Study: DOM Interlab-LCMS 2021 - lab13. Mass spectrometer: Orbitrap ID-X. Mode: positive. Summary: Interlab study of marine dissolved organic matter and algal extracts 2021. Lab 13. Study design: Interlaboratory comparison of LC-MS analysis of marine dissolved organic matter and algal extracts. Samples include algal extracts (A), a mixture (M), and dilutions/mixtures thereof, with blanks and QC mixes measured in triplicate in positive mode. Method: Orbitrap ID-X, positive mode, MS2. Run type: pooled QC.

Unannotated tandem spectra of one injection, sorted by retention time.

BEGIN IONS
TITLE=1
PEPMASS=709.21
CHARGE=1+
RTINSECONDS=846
665.12 100
496.76 78
609.00 74
552.88 60
173.55 60
666.13 36
495.76 33
440.65 27
173.54 23
497.77 18
610.01 17
551.88 15
553.89 12
608.00 10
439.64 9
428.21 7
121.28 7
189.03 6
END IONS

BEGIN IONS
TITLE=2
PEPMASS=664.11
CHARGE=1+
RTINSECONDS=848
495.76 100
551.88 61
607.99 58
664.11 45
439.64 44
496.76 33
609.00 25
552.88 23
383.52 14
440.64 11
173.54 5
327.40 4
384.52 2
END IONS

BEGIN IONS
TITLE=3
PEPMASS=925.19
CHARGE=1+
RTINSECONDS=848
355.42 100
285.29 65
299.36 63
173.54 59
371.47 57
357.42 56
359.38 46
430.52 41
356.42 39
225.27 34
429.51 33
360.38 33
372.47 28
281.33 26
373.47 25
361.39 23
431.52 22
286.29 21
END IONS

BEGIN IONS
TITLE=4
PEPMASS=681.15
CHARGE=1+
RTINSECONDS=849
495.76 100
664.11 94
551.88 66
607.99 65
665.12 55
439.64 35
496.76 33
609.00 30
552.88 27
440.64 8
383.52 7
173.54 4
END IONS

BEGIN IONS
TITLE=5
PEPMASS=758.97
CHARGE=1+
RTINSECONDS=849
299.36 100
300.36 44
359.38 35
281.33 32
504.61 30
360.39 27
149.19 26
221.30 24
355.42 23
167.22 22
301.36 21
239.33 21
505.61 20
225.27 20
429.51 20
173.54 18
430.52 18
416.45 17
END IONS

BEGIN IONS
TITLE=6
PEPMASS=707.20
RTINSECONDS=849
495.76 100
664.12 59
496.77 51
551.88 49
608.00 43
665.12 39
439.64 36
552.88 28
666.13 23
609.00 22
707.27 19
497.77 18
610.01 14
173.55 12
440.65 12
553.89 12
173.54 8
173.53 7
END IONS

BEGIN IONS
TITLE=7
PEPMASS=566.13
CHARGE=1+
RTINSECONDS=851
311.62 100
283.56 86
282.56 75
310.62 63
328.67 38
300.61 36
310.64 31
281.57 29
299.60 28
282.58 26
327.66 25
309.63 22
312.63 12
173.54 11
284.57 9
173.55 6
329.67 5
301.61 3
END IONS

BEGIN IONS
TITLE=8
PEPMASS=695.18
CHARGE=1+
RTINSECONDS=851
495.76 100
664.11 76
551.88 67
607.99 52
665.12 48
496.76 40
439.64 35
609.00 34
552.88 29
440.64 9
173.54 7
173.55 7
383.52 6
309.59 3
695.18 3
327.40 3
658.17 3
584.75 2
END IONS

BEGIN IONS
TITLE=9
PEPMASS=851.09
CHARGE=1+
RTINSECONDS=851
355.42 100
173.54 84
371.47 47
299.36 44
359.38 43
285.29 41
356.42 40
429.51 26
225.27 20
372.47 19
223.28 18
360.38 15
114.19 15
445.56 14
446.56 12
430.52 11
373.45 11
167.22 11
END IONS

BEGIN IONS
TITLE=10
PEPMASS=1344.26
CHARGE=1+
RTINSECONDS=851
173.54 100
495.76 98
665.12 95
664.11 86
551.87 59
607.99 53
496.76 45
552.88 41
609.00 31
439.64 20
440.64 17
1126.25 6
659.97 6
467.41 6
272.15 6
325.01 6
659.05 6
292.20 6
END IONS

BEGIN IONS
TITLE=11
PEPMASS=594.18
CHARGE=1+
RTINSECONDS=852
310.62 100
594.19 41
327.66 33
173.55 28
309.63 28
311.62 22
173.54 15
328.67 10
517.34 5
120.76 4
378.74 4
282.56 4
153.45 4
229.86 4
92.03 4
231.69 4
110.77 4
386.43 4
END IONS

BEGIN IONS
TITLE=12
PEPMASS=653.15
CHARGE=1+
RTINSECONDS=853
309.59 100
310.59 25
173.54 24
173.55 11
653.15 9
133.22 6
282.56 6
636.10 5
89.15 5
103.10 3
103.64 3
150.19 3
339.88 3
119.62 3
411.41 3
83.71 3
469.81 3
281.12 3
END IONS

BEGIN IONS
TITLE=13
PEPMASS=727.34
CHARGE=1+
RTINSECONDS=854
453.81 100
687.12 53
454.81 40
173.54 39
552.05 35
95.18 24
686.12 22
553.06 19
727.19 7
109.21 7
159.26 7
425.75 6
227.43 5
687.18 5
299.96 4
105.40 4
607.62 4
145.81 4
END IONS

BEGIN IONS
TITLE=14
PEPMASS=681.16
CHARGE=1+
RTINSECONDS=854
495.76 100
664.11 75
551.88 66
607.99 59
665.12 43
496.76 33
439.64 32
609.00 30
552.88 27
383.52 7
440.64 7
END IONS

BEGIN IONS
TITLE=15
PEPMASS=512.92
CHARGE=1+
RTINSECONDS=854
327.53 100
89.15 77
133.22 67
177.29 24
328.53 22
512.92 16
495.88 12
173.54 12
283.46 10
496.89 6
221.36 6
327.55 5
239.39 4
90.15 3
134.22 3
87.13 3
458.51 3
458.55 3
END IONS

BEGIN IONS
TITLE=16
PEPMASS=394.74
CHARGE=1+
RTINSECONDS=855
195.32 100
89.15 46
133.22 27
196.32 7
177.29 5
151.25 4
377.70 4
107.18 4
173.54 2
END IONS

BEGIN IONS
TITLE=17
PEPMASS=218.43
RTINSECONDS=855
218.43 100
173.54 27
88.16 12
200.40 8
177.13 8
70.13 8
106.19 6
102.19 4
218.32 4
72.83 3
57.13 3
151.46 2
121.67 2
147.08 2
148.64 2
179.33 2
68.35 2
164.71 2
END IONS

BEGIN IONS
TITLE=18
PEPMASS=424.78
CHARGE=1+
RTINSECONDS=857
239.39 100
89.15 48
133.22 45
173.54 38
407.74 12
177.29 10
240.39 9
195.32 8
151.25 5
130.22 4
424.62 4
384.54 3
85.19 3
71.16 3
343.47 3
196.32 2
68.61 2
349.41 2
END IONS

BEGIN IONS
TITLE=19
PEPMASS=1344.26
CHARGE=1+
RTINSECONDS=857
495.76 100
664.11 89
665.12 79
551.87 74
173.54 60
609.00 58
496.76 56
552.88 53
607.99 45
439.64 32
173.55 23
440.64 16
173.53 11
383.52 7
173.56 7
869.02 7
593.82 7
173.52 6
END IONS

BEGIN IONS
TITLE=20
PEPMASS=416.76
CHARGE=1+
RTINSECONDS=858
210.39 100
304.53 83
287.49 77
360.65 42
147.23 20
219.39 19
416.77 16
288.49 15
133.20 14
305.53 13
107.16 11
211.40 10
361.65 7
163.27 7
173.55 6
269.46 5
187.30 4
173.27 4
END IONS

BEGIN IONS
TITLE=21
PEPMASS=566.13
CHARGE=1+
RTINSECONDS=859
282.56 100
310.62 98
566.13 75
281.57 32
299.60 30
309.63 30
327.66 29
311.62 24
283.56 20
328.67 7
300.61 6
173.54 3
END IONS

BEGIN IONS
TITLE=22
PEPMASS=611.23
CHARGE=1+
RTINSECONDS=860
566.13 100
282.56 81
310.62 71
567.13 42
299.60 34
327.66 31
281.57 31
309.63 27
311.62 14
283.56 13
173.55 13
173.53 8
328.67 7
300.61 5
146.64 3
566.08 3
201.90 3
173.52 3
END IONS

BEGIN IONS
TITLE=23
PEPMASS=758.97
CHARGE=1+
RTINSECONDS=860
299.36 100
359.38 41
239.33 36
503.61 28
355.42 25
429.51 24
167.22 23
300.36 22
415.45 19
190.26 19
225.27 19
173.54 16
504.61 15
758.98 13
114.19 12
430.52 11
416.45 11
360.39 11
END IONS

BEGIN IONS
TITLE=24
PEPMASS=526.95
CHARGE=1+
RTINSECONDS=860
327.53 100
89.15 76
133.22 73
328.53 23
177.29 19
526.95 18
509.91 7
173.54 5
239.39 5
134.22 4
283.46 4
221.36 3
87.13 3
510.91 3
130.22 3
195.32 3
173.55 3
90.15 2
END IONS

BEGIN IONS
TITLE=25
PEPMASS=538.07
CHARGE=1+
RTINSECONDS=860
282.56 100
538.07 32
281.57 30
299.60 29
283.56 20
300.61 6
173.54 5
283.54 3
END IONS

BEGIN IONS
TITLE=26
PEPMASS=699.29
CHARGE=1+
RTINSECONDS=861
353.60 100
335.57 97
173.54 71
354.61 35
173.55 25
105.11 20
336.58 19
699.31 16
699.36 16
425.75 15
95.14 15
109.17 12
123.20 12
95.18 9
552.05 8
109.21 7
137.23 7
169.20 6
END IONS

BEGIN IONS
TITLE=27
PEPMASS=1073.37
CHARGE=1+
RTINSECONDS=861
355.42 100
285.29 47
371.47 46
359.38 43
429.51 34
299.36 33
356.42 26
223.28 17
173.54 16
281.33 16
372.47 16
445.56 16
225.27 14
300.36 13
360.38 13
341.36 11
149.19 11
430.51 11
END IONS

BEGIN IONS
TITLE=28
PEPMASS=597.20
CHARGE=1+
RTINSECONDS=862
566.13 100
282.56 80
310.62 77
567.13 53
173.55 37
327.66 33
309.63 28
281.57 26
299.60 24
283.56 16
311.62 14
310.64 10
300.61 9
173.54 8
586.83 6
521.22 6
147.12 5
83.82 5
END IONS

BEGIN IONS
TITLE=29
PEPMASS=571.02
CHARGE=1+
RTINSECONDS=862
371.60 100
89.15 81
133.22 70
571.02 30
372.60 24
177.29 17
173.55 14
553.98 8
130.22 7
221.36 5
173.54 5
283.46 5
134.22 5
554.98 4
87.13 4
327.53 3
90.15 3
568.46 2
END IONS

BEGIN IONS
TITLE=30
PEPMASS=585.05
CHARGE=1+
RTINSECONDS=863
89.15 100
371.60 99
133.22 87
585.05 33
177.29 23
372.60 20
173.54 13
173.55 8
134.22 8
327.53 6
87.13 6
283.46 5
221.36 5
197.39 5
329.63 5
427.02 4
97.59 4
351.95 4
END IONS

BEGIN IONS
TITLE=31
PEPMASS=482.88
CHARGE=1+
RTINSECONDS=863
283.46 100
89.15 55
133.22 47
177.29 15
284.46 12
465.84 8
173.54 8
130.22 6
239.39 5
482.88 5
195.32 4
134.22 3
466.84 3
END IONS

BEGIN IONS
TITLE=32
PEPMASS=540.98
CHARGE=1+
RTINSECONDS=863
327.53 100
89.15 77
133.22 75
328.53 22
177.29 22
540.98 16
134.22 9
173.54 8
523.94 7
239.39 4
221.36 4
327.55 4
173.55 4
90.15 4
524.95 3
130.22 3
301.21 3
141.59 3
END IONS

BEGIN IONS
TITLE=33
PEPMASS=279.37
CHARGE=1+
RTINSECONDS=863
279.37 100
219.27 34
201.25 10
279.49 2
173.54 2
146.85 1
146.86 1
166.25 1
192.15 1
279.51 1
198.66 1
86.58 1
128.66 1
62.50 1
132.88 1
76.24 1
110.79 1
237.68 1
END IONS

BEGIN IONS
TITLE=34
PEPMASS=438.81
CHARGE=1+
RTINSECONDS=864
239.39 100
89.15 56
133.22 47
177.29 7
240.39 7
173.54 6
421.77 6
130.22 5
151.25 5
195.32 5
422.78 2
END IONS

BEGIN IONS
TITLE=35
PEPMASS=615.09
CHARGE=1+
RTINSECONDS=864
89.15 100
415.67 80
133.22 75
615.09 37
177.29 26
416.67 18
221.36 8
173.54 6
598.05 5
87.13 5
327.53 4
134.22 4
371.60 4
85.19 4
173.55 4
615.04 3
172.96 3
229.78 3
END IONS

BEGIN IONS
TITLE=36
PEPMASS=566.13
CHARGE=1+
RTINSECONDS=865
310.62 100
282.56 99
566.13 62
299.60 39
327.66 38
281.57 35
309.63 35
311.62 22
283.56 21
328.67 10
300.61 9
END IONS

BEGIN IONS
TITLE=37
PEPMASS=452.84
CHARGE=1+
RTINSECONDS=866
239.39 100
89.15 61
133.22 44
173.54 10
240.39 10
177.29 6
435.80 6
195.32 5
151.25 4
317.51 4
155.22 3
163.29 3
452.93 3
145.27 3
134.22 2
END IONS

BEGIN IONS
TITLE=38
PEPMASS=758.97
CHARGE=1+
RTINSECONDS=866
299.36 100
300.36 38
281.33 34
359.38 33
167.22 28
149.19 27
360.39 25
239.33 23
355.42 22
429.51 21
504.61 20
221.30 18
415.45 18
225.27 18
301.36 17
430.52 17
361.38 16
503.60 15
END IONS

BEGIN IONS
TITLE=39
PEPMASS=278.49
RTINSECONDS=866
219.27 100
278.49 48
201.25 35
166.25 34
151.21 19
173.54 13
173.55 5
198.90 4
77.09 4
134.86 4
218.43 4
154.83 4
212.40 4
124.26 4
116.97 4
223.77 4
212.50 4
END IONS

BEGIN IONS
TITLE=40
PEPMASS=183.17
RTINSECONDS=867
142.12 100
119.09 42
173.55 27
59.99 20
183.37 12
155.14 11
183.19 9
114.08 9
173.54 7
140.13 5
132.10 4
183.17 3
101.06 3
142.10 3
95.38 3
101.21 2
123.20 2
70.31 2
END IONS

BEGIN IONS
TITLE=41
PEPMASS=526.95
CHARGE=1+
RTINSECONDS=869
327.53 100
133.22 76
89.15 75
328.53 22
177.29 19
526.95 15
173.54 11
509.91 8
130.22 7
134.22 7
283.46 6
239.39 4
221.36 4
90.15 4
510.91 3
71.16 3
178.29 2
END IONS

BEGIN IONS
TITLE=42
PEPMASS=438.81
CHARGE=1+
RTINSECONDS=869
239.39 100
89.15 49
133.22 41
240.39 8
177.29 8
421.77 6
173.54 6
195.32 4
151.25 4
130.22 2
END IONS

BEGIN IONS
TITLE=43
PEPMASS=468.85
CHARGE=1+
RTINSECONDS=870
283.46 100
89.15 56
133.22 42
177.29 14
451.81 12
239.39 11
284.46 11
468.85 6
195.32 5
134.22 3
452.82 3
146.86 2
71.16 2
146.85 2
146.85 2
173.55 2
END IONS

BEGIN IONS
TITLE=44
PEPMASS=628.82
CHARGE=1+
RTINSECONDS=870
355.42 100
371.47 69
223.28 43
299.36 33
285.29 30
356.42 30
359.38 22
372.47 22
114.19 21
225.27 14
429.51 13
445.56 12
297.38 9
91.15 9
373.45 8
300.36 6
446.56 6
360.39 6
END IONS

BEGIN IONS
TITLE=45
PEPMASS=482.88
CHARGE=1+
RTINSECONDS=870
283.46 100
89.15 74
133.22 52
177.29 15
284.46 11
173.54 8
465.84 7
482.88 7
239.39 5
195.32 5
134.22 3
130.21 3
90.15 2
151.25 2
END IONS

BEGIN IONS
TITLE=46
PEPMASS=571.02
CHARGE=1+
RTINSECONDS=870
371.60 100
89.15 84
133.22 74
571.02 28
177.29 24
372.60 19
553.98 6
134.22 5
327.52 5
283.46 5
221.36 5
173.54 4
146.85 3
146.84 3
90.15 3
554.98 3
87.13 2
558.88 2
END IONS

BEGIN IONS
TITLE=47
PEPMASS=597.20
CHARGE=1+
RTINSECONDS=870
566.13 100
310.62 97
282.56 85
567.13 68
327.66 43
299.60 42
309.63 39
281.57 28
311.62 24
283.56 12
297.57 8
328.67 8
300.61 7
173.55 6
272.10 5
76.59 5
541.79 5
550.50 4
END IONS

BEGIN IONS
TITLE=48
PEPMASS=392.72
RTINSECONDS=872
311.43 100
143.08 22
73.10 20
89.15 14
195.32 9
151.25 9
173.54 6
133.22 5
146.85 4
71.16 4
85.19 4
352.71 3
146.86 3
367.55 3
159.14 3
102.60 3
67.48 3
107.76 3
END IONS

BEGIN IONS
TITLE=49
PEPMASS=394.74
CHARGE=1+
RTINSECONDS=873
195.32 100
89.15 47
133.22 30
196.32 7
151.25 6
177.29 5
377.70 5
173.55 5
173.54 5
71.16 4
107.18 4
183.36 3
130.22 2
313.43 2
85.19 2
END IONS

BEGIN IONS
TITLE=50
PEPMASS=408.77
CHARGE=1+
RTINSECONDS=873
195.32 100
89.15 50
133.22 32
177.29 7
196.32 6
151.25 5
173.54 5
107.18 4
197.39 3
391.73 3
71.16 2
134.22 2
END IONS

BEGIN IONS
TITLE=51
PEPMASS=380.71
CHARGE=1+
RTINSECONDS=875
195.32 100
89.15 61
133.22 34
173.54 22
363.67 15
196.32 9
151.25 8
71.16 6
380.71 5
62.10 4
152.48 4
86.26 4
80.83 4
286.76 4
267.09 4
153.60 4
END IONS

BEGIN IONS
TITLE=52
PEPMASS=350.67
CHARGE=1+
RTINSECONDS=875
151.25 100
89.15 72
310.62 12
173.54 12
133.22 9
101.16 8
146.84 8
71.16 7
244.93 7
146.85 7
78.44 6
123.68 6
86.79 6
245.33 6
108.93 6
131.82 6
146.84 6
85.58 6
END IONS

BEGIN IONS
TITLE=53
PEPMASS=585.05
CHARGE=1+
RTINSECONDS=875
173.54 100
89.15 46
133.22 32
371.60 25
372.60 20
134.22 8
569.92 6
130.22 6
221.13 6
144.84 5
79.55 5
149.81 5
205.40 5
141.32 5
END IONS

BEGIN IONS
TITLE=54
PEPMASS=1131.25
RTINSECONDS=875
566.13 100
567.13 83
310.62 59
282.56 53
173.55 24
327.66 23
311.62 21
299.60 18
283.56 18
281.57 18
309.63 16
282.58 9
300.61 7
849.33 6
292.93 6
351.91 6
593.70 5
513.06 5
END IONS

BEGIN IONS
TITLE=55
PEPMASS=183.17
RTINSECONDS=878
142.12 100
119.09 39
173.55 19
59.99 17
183.37 14
155.14 11
114.08 11
183.19 10
173.54 8
101.21 7
143.13 3
160.13 3
183.17 3
101.06 3
84.70 3
142.26 3
89.98 3
64.26 3
END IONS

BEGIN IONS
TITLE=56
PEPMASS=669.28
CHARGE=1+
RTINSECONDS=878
669.28 100
283.54 84
311.60 77
312.61 18
173.54 16
284.55 16
104.10 4
353.64 4
192.77 4
155.89 4
89.03 4
109.99 4
226.34 4
247.01 4
159.98 4
119.27 4
266.67 4
81.55 4
END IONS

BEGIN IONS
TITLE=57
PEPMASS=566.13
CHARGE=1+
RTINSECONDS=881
282.56 100
310.62 99
566.13 53
309.63 29
281.57 28
299.60 25
327.66 22
311.62 22
283.56 21
328.67 7
300.61 6
END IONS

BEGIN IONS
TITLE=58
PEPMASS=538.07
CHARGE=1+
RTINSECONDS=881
282.56 100
281.57 35
299.60 33
538.07 31
283.56 23
300.61 8
173.54 4
END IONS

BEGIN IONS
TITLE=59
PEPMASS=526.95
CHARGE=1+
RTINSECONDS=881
327.53 100
133.22 83
89.15 82
177.29 21
328.53 18
526.95 17
509.91 7
283.46 6
239.39 5
134.22 5
90.15 5
510.92 4
130.22 4
221.36 3
178.29 3
173.54 3
87.13 2
146.86 2
END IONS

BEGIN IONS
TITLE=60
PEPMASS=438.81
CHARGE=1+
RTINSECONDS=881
239.39 100
89.15 42
133.22 34
177.29 8
240.39 8
421.77 6
130.22 5
195.32 4
151.25 4
173.54 3
173.55 3
END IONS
